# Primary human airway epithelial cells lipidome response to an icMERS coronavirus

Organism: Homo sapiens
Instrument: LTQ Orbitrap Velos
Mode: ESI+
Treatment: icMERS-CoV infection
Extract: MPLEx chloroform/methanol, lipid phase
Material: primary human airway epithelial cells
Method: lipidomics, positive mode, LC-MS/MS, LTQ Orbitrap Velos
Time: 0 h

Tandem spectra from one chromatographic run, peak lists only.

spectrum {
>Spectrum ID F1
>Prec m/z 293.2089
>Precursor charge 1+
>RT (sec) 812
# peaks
109.0428|7
127.0941|8
131.0329|8
149.0791|15
151.1105|6
197.1341|6
209.1525|7
215.1643|9
219.1520|17
223.1769|7
233.1352|23
237.1039|92
247.2081|28
251.1784|11
257.2381|20
261.1402|6
265.2108|10
275.1702|100
}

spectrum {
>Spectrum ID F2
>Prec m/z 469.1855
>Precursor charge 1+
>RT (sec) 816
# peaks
148.9928|4
198.9980|3
217.0936|6
235.0358|12
296.9929|6
303.2285|3
383.1226|100
384.1071|6
401.1139|7
409.2208|7
433.2420|3
451.3459|26
452.3502|14
}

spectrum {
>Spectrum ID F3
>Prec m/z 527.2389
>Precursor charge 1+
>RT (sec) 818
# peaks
279.3511|13
299.2339|10
387.2276|16
397.2653|21
407.3094|11
411.0783|10
425.2664|11
437.3032|19
439.3901|22
453.3650|19
467.2994|76
469.4090|58
481.4365|11
483.3028|11
491.3230|31
492.3711|15
509.2209|100
510.2728|91
}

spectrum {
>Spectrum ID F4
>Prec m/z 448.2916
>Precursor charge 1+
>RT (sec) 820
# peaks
239.1416|6
281.1140|19
310.1408|7
326.1931|10
327.2038|4
328.1390|6
345.2766|6
364.3204|26
385.3008|4
388.1511|4
389.1658|4
390.2560|100
392.3089|5
413.2779|7
430.2397|32
431.2106|16
432.1919|8
439.5355|5
}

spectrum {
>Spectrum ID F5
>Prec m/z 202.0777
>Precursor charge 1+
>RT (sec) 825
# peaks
141.0217|54
142.0772|58
143.0567|2
157.0748|9
158.0152|3
160.0641|10
160.9474|9
174.2071|5
184.1592|100
185.1304|24
198.0628|2
}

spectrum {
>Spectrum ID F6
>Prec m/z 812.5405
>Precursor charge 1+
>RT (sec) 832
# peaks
207.9271|88
454.3088|9
528.4172|3
530.3228|2
605.6260|100
606.5541|2
627.6257|76
645.5935|6
714.6543|43
725.5819|98
726.4182|4
727.4443|2
794.6266|4
795.5188|4
}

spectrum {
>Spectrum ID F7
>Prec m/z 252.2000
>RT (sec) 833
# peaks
106.1064|4
114.0312|3
139.0809|3
148.1925|2
151.1154|7
156.1267|2
175.9454|3
180.1685|5
193.1666|3
194.1045|2
196.2183|5
206.2514|6
210.1803|6
216.1615|3
220.2605|3
234.1282|58
235.1381|100
235.8465|3
}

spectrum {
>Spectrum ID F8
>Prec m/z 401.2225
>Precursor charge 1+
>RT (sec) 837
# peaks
235.1706|7
239.1610|6
247.2372|12
257.2943|9
263.2777|8
264.1665|11
275.2243|17
279.1873|27
281.2115|10
289.1845|13
329.3050|6
341.2658|7
343.3893|6
345.2129|15
355.3079|8
365.3865|32
383.3316|100
384.3900|13
}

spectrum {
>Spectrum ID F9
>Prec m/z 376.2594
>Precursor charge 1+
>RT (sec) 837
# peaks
209.0551|21
237.1141|9
254.0931|6
256.1282|9
292.2010|71
293.1520|48
294.0125|6
299.2223|5
302.3081|28
306.2087|16
313.2110|5
316.2223|7
317.2141|7
331.2399|7
341.2749|29
358.2249|100
359.1911|69
367.6706|9
}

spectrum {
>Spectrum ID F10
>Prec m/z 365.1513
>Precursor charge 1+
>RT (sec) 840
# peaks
104.9724|5
149.1638|5
239.2261|9
243.1112|9
245.1441|13
259.1099|5
277.1791|5
287.2006|5
291.2906|5
305.2692|7
307.2175|33
319.3068|13
329.2401|6
333.0232|11
337.3269|6
346.3988|7
347.2201|100
348.2176|11
}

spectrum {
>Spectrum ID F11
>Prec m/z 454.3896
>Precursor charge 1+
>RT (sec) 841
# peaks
365.3665|3
383.3423|13
401.3823|41
418.3942|29
436.3977|100
437.3553|5
}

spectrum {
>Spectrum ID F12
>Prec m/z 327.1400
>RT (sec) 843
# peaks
105.0232|100
183.1208|4
205.1026|18
207.1298|18
221.1126|3
223.1200|6
231.2110|4
249.0600|6
251.0882|3
253.1773|3
267.1894|3
281.2272|2
299.2300|3
309.1791|24
}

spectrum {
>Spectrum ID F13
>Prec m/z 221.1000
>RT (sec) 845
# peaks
105.1265|8
119.1174|2
129.1544|4
133.1217|2
143.0665|34
147.1089|6
149.0709|49
149.8847|5
151.0736|41
161.1935|13
163.0824|12
165.1604|77
177.2225|27
179.1068|8
193.2040|25
203.2001|100
}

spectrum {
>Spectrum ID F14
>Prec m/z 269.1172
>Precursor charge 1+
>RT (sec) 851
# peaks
105.0840|4
109.1152|19
121.1403|5
123.0472|18
127.0958|23
137.1172|14
151.0627|6
165.1957|5
191.1480|17
193.2380|4
205.2527|4
209.2141|6
211.2303|4
223.1521|12
233.2058|72
241.1648|4
251.2021|100
251.8372|13
}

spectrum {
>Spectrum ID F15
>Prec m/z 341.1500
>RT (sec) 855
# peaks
105.0334|19
147.0847|4
167.0976|4
205.0818|7
219.0708|27
221.1064|37
222.0569|8
223.0684|8
237.1144|7
245.1131|8
247.1198|25
263.1875|9
281.1976|8
283.1451|5
285.0733|8
295.1928|7
305.1884|5
323.2108|100
}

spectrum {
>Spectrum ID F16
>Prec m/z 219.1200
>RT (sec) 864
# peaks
91.0982|19
109.0969|4
121.0675|8
135.0318|66
136.0013|4
141.1705|8
145.1449|14
149.1079|45
158.0308|5
159.0550|13
161.1595|15
163.0547|100
173.1960|20
175.1622|11
177.0888|37
191.1842|27
201.0984|79
202.0490|11
}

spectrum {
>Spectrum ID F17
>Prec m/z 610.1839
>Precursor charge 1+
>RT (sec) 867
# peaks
149.0447|15
167.0553|6
221.0842|23
225.0422|2
239.0947|17
266.9987|3
281.0507|12
285.0092|27
299.0612|21
344.9763|5
355.0697|100
400.9843|10
415.0360|10
418.9948|8
489.0542|3
}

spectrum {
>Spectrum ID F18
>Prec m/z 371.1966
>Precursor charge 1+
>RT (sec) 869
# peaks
128.9659|10
223.1235|8
233.1753|12
241.2134|12
249.1576|10
251.1071|9
253.1449|27
259.1666|23
268.2512|14
313.2238|7
315.0780|71
325.2170|21
327.2824|8
335.2665|10
343.2407|8
353.2077|100
354.3017|12
355.1059|18
}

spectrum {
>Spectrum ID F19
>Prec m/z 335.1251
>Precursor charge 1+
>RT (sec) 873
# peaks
191.1857|4
195.1705|12
231.1852|9
233.1641|6
243.2539|5
247.2544|4
257.1404|15
261.0521|5
271.1759|4
273.2225|7
277.0948|9
279.2280|8
289.2697|5
293.2950|4
305.3544|4
307.2434|15
317.2497|100
318.1709|14
}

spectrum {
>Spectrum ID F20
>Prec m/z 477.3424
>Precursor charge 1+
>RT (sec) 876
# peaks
102.1201|9
337.3468|2
339.2236|3
357.2154|4
364.4048|2
376.3113|6
390.2842|100
403.1913|3
417.1300|14
419.3034|8
433.4053|3
435.3444|2
441.4101|4
445.2755|3
458.3965|3
459.2790|46
460.2812|21
468.8940|3
}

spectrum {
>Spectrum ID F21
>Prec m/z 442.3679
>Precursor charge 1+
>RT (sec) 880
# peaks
246.2280|7
297.0612|6
323.2617|14
346.2254|7
357.2548|66
358.2039|9
363.0332|8
369.3446|7
379.3379|12
381.1728|10
382.2055|50
383.2510|17
384.4231|10
396.3406|7
401.1558|7
407.3301|9
424.2964|100
425.4040|84
}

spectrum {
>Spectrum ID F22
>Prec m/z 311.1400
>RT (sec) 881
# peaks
105.0690|12
123.0271|10
165.0637|4
167.1416|4
191.2205|4
205.1669|11
207.0990|11
215.0880|3
219.2447|4
233.1865|29
237.2533|4
251.2678|4
265.2846|5
275.1807|13
279.2782|5
283.2309|9
292.3023|5
293.2313|100
}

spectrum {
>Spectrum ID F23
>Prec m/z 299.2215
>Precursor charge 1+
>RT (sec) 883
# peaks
99.1034|19
101.1184|6
105.0338|19
110.9803|43
129.0154|57
169.0618|100
187.0198|58
199.1285|6
207.0645|6
215.0901|12
221.0479|36
239.1842|7
243.1378|6
253.2514|6
257.2644|6
271.2192|42
281.1421|75
282.2440|9
}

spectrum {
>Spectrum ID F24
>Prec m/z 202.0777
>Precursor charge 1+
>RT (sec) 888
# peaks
98.1031|4
141.1697|42
142.1257|37
142.9966|9
160.0650|10
161.0408|5
184.1629|100
185.1155|28
}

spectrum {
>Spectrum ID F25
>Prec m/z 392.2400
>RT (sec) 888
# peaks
121.9363|3
134.1532|2
198.0913|5
224.1223|2
252.8833|2
257.0245|3
306.1804|14
307.1841|53
308.1863|100
374.2574|3
392.2441|55
}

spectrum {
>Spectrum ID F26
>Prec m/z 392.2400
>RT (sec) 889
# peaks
170.0844|5
171.0698|2
289.1443|7
290.1407|15
306.1845|23
307.1533|78
308.1632|74
309.1488|8
363.2125|5
364.3203|4
374.2587|100
375.0186|5
}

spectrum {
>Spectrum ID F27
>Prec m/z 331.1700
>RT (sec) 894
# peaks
105.0659|4
117.0564|13
133.0359|7
205.1896|4
207.1693|9
209.2097|11
210.1338|24
211.1040|52
213.1457|4
235.1441|4
253.1569|10
264.9854|6
275.2496|11
285.2503|6
295.1943|89
303.2430|5
313.2070|100
314.2997|11
}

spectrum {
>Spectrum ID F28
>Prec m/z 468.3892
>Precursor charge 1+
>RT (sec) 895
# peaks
97.1012|6
111.1162|4
117.0910|7
127.1470|2
133.0856|89
149.0230|19
177.1119|16
184.0730|100
217.0853|14
235.0960|6
239.1506|3
250.9049|2
283.1731|3
297.0393|5
383.1143|3
401.1217|26
426.2136|4
468.3832|23
}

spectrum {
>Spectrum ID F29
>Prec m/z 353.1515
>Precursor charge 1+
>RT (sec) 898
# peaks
105.0631|9
193.1784|5
209.0994|6
231.1019|20
233.1675|20
235.1278|7
249.1866|7
265.2471|7
275.2512|10
279.2216|6
293.2328|9
295.2355|6
307.2845|15
309.2253|5
317.2061|7
325.2195|8
335.1366|100
336.2115|13
}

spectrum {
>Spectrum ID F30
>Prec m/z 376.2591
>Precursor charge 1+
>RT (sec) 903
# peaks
196.1457|7
237.1036|8
255.2737|5
256.2139|8
292.1917|7
293.1521|28
302.1464|17
303.7213|5
313.2325|6
319.2522|6
320.2260|7
330.3788|6
331.2214|6
332.2036|5
340.3623|7
341.2835|17
358.2538|100
359.2530|73
}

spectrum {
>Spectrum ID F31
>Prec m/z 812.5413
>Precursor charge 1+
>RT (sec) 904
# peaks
207.9407|76
454.2044|4
548.3388|4
605.5928|91
606.5120|3
627.6185|56
645.5461|5
714.6362|41
725.6464|100
794.5824|3
}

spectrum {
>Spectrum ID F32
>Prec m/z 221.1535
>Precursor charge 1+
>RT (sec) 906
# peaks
81.0330|17
99.0561|5
105.0872|3
117.1501|3
133.0547|11
135.1669|4
143.1214|7
147.1529|5
149.1790|2
151.0959|18
161.1412|9
165.1036|28
175.2136|5
185.1295|2
203.1104|100
203.7712|13
}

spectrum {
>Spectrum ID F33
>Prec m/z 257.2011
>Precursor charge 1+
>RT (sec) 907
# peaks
103.0870|5
135.0262|8
136.9528|6
173.0691|21
185.1454|12
187.0612|24
197.0143|32
199.1554|9
201.0795|34
211.0982|17
215.1779|26
221.0084|12
222.1581|11
223.1521|7
225.2054|80
229.0623|25
239.2232|100
240.1906|13
}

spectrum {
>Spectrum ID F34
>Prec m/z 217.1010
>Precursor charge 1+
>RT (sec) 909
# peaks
97.0268|4
111.0731|3
123.1092|4
133.1068|14
145.1320|17
147.1738|14
149.1759|4
155.1526|24
157.1455|93
158.0051|35
159.1432|17
161.1537|40
171.0420|3
173.0983|38
175.1199|43
176.1152|18
189.2265|77
199.1873|100
}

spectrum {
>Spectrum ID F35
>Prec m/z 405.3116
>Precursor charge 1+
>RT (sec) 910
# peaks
155.0950|4
169.0756|28
170.1020|100
209.0426|2
292.2525|3
345.2639|4
347.2388|2
348.2692|5
349.1779|2
387.2581|35
388.1659|7
405.3057|2
}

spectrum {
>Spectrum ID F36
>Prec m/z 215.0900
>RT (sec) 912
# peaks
113.1377|10
127.1092|25
133.1266|15
137.0841|12
145.1331|8
155.1599|53
159.1804|29
169.2039|12
171.1907|16
173.1706|56
173.9985|15
179.1878|16
184.2086|10
186.1776|8
187.1717|30
197.1468|100
198.0817|12
212.0323|8
}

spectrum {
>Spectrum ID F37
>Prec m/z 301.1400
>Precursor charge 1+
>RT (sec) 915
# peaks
149.1465|20
187.1783|33
197.0880|13
217.1935|13
223.1277|12
231.1594|10
240.2796|24
241.2152|12
243.2558|20
245.1449|37
255.2153|12
257.2235|10
259.2049|18
265.2399|19
273.2363|15
282.2780|11
283.2271|100
284.3215|19
}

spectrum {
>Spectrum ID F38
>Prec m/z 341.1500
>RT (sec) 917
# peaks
105.0252|17
117.0429|6
167.1542|4
205.0910|4
219.0738|21
221.1031|41
223.0833|6
237.0637|41
245.2078|6
247.1026|8
263.1842|23
281.2438|100
283.1906|3
295.1233|10
299.2305|54
305.2170|3
313.2809|3
323.1624|58
}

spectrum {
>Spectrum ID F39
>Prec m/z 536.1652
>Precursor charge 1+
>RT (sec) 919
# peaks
147.0652|2
149.0446|49
167.0551|15
221.0840|9
223.0631|9
225.0424|3
239.0944|7
281.0506|52
299.0612|100
326.9648|4
341.0170|7
344.9759|19
355.0692|3
359.0277|16
415.0358|43
503.1068|2
}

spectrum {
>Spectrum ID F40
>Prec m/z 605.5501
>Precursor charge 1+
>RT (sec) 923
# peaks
135.0224|8
151.1662|8
165.1172|7
247.2033|22
265.2173|100
267.1975|36
321.2182|19
325.2838|7
493.4053|9
531.7146|21
545.4171|11
547.2159|16
570.3040|14
577.2339|9
578.4767|8
587.4304|50
588.3567|16
589.3935|8
}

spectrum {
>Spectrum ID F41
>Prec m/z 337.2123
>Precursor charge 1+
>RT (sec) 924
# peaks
151.1694|7
167.1692|6
181.0972|7
191.2209|7
193.1189|9
195.1874|5
207.2497|8
209.1724|8
233.0923|12
245.1569|5
251.2554|7
259.1569|33
263.2964|6
277.2518|6
281.1755|11
301.2655|20
309.2769|7
319.2574|100
}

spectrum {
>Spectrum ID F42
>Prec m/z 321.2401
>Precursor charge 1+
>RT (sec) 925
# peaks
123.1615|7
151.1282|6
155.0935|5
179.0572|7
193.1452|5
195.1539|11
215.1631|5
217.1082|29
229.2165|5
237.2188|11
243.1715|35
261.1584|11
263.2190|12
275.2407|12
285.2349|13
293.1845|7
303.1849|100
304.0365|8
}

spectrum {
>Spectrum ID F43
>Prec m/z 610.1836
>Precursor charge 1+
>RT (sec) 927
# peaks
149.0446|19
167.0550|6
221.0840|26
225.0426|3
239.0945|19
266.9987|4
281.0507|13
285.0091|36
299.0612|25
344.9761|5
355.0695|100
400.9841|12
415.0357|11
418.9949|9
}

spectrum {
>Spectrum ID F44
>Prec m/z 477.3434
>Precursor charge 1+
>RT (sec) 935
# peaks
357.2710|3
389.3795|3
390.3097|100
403.2570|2
417.3193|3
419.3290|4
431.4462|2
441.2096|2
459.3580|20
460.3780|11
469.0569|2
}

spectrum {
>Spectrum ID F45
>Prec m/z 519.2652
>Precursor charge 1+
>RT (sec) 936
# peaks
92.0329|13
105.0333|25
136.0521|100
138.0357|14
141.9640|16
211.0406|13
247.0735|22
260.1999|14
279.0997|21
295.0680|17
351.1409|29
364.2764|19
383.2542|23
419.2292|73
456.3156|35
480.0153|15
483.3376|24
}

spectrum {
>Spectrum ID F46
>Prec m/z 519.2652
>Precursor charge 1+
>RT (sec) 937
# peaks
247.1205|13
261.1317|14
263.0047|12
279.1980|17
281.1220|20
369.2959|11
383.1992|24
397.2788|12
419.3364|16
425.4676|15
459.2804|20
460.2255|11
461.3972|23
483.5065|100
501.3793|100
502.3893|24
503.2561|13
510.7820|13
}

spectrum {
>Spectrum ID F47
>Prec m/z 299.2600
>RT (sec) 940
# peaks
105.0560|21
181.0988|5
199.0450|34
215.1144|19
220.2271|7
221.1124|25
229.2065|7
239.1911|18
241.1679|8
243.1340|7
253.2322|10
255.1540|5
257.2292|7
263.3246|11
264.2114|5
271.3183|14
281.2487|100
282.2258|29
}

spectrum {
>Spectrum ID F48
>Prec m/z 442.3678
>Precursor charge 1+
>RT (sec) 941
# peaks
320.2797|9
321.2799|15
322.2905|32
323.1516|40
325.3397|8
357.2065|24
370.4087|7
379.2707|15
382.2683|27
383.2051|18
384.3695|13
396.2919|14
400.3249|9
406.4045|12
407.3575|16
424.3330|87
425.3325|100
426.1670|15
}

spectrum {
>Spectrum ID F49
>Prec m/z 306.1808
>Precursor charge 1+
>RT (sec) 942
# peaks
117.1169|10
118.0147|14
131.0818|7
183.1760|51
191.2277|7
205.1115|9
222.2567|64
223.1995|100
232.2785|7
233.2927|9
250.2676|13
260.2735|7
271.3000|14
278.2299|9
287.3575|27
288.3034|84
289.2390|37
292.1594|10
}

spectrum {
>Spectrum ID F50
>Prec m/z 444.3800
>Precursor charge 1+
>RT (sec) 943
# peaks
321.3399|7
322.2504|13
323.2504|28
324.1667|100
325.2159|21
339.2611|7
359.2998|13
366.3292|7
381.3068|5
384.2357|7
385.1219|12
398.2982|6
399.2804|8
408.4096|7
409.3634|14
426.2820|58
427.3021|87
428.2034|7
}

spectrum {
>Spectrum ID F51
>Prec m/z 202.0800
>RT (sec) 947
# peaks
141.1656|60
142.0845|39
143.0502|9
146.0525|2
159.1925|16
161.0755|2
167.1069|4
173.1754|3
184.1523|100
185.2230|24
}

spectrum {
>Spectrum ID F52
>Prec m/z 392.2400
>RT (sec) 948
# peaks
106.8927|2
135.9856|1
137.8542|1
168.0151|1
173.7978|1
213.2068|1
232.0063|1
306.1816|8
307.1842|26
308.1866|52
309.1686|2
364.2512|3
389.3510|1
392.2448|100
}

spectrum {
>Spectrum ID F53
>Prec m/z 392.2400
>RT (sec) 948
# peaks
223.1150|2
224.1840|4
289.2271|8
290.2196|18
306.2342|28
307.2254|100
308.2310|84
309.2242|10
363.3358|6
364.3414|4
374.3058|85
375.2766|4
}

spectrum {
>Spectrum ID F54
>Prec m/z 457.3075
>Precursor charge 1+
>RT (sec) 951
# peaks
319.2891|3
325.2534|3
335.1779|5
337.1625|19
368.4242|5
379.3996|3
383.2333|4
386.3733|22
397.1349|16
398.2905|3
399.3127|100
404.3687|4
411.2451|4
421.2114|3
425.2962|3
438.4338|7
439.3120|61
440.3430|10
}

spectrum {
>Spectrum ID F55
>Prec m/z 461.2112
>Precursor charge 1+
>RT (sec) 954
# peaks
167.0605|23
217.1015|4
223.1347|5
237.1656|5
263.0309|7
295.1920|6
321.3045|7
323.2176|5
339.2247|8
341.1245|100
341.8138|5
348.3157|14
367.1700|6
403.2029|4
425.3718|7
442.3526|5
443.2354|61
444.2602|7
}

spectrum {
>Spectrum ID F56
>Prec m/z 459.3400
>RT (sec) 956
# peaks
193.1723|10
217.0941|5
287.2635|5
321.2252|26
337.2283|6
339.1924|37
353.1463|5
395.3677|5
399.0890|15
401.2884|11
403.2468|97
413.1660|11
423.3702|12
431.2740|5
441.2571|100
442.2169|29
450.2405|14
450.8674|7
}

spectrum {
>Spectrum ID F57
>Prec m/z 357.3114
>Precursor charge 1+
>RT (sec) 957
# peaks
105.0005|7
177.0854|6
181.1138|6
209.0975|6
217.1312|8
219.1528|4
235.1206|6
237.1448|25
239.1845|6
245.2612|3
253.1650|6
279.2228|3
299.2481|3
301.1559|8
311.2037|15
321.2198|12
339.2144|100
340.2213|6
}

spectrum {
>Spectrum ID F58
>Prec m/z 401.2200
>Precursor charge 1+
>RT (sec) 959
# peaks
199.1704|7
200.1612|10
201.1151|12
255.3211|3
257.1459|3
263.2452|5
271.3226|4
299.1371|29
300.2172|52
301.1729|100
311.3449|4
341.2731|7
345.1448|16
355.3490|4
365.3969|15
382.4266|6
383.3218|76
384.2864|7
}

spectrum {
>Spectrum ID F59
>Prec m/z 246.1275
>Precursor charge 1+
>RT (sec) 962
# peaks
133.1560|7
135.0498|15
136.1307|10
138.1087|5
148.1396|9
149.1810|9
150.0714|11
163.1438|18
164.1644|10
167.1189|9
175.1023|36
176.0952|19
189.1443|6
190.2085|11
201.1493|7
211.0168|5
228.1140|34
229.1219|100
}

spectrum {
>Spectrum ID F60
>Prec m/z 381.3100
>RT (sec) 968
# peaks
177.1527|12
205.2369|9
210.2612|9
215.1948|8
227.1700|10
245.1659|9
255.2237|33
257.1802|9
259.1607|13
269.1836|32
271.2126|11
283.2328|8
285.3210|9
321.3322|9
323.3163|10
325.2752|11
363.3266|100
364.3765|8
}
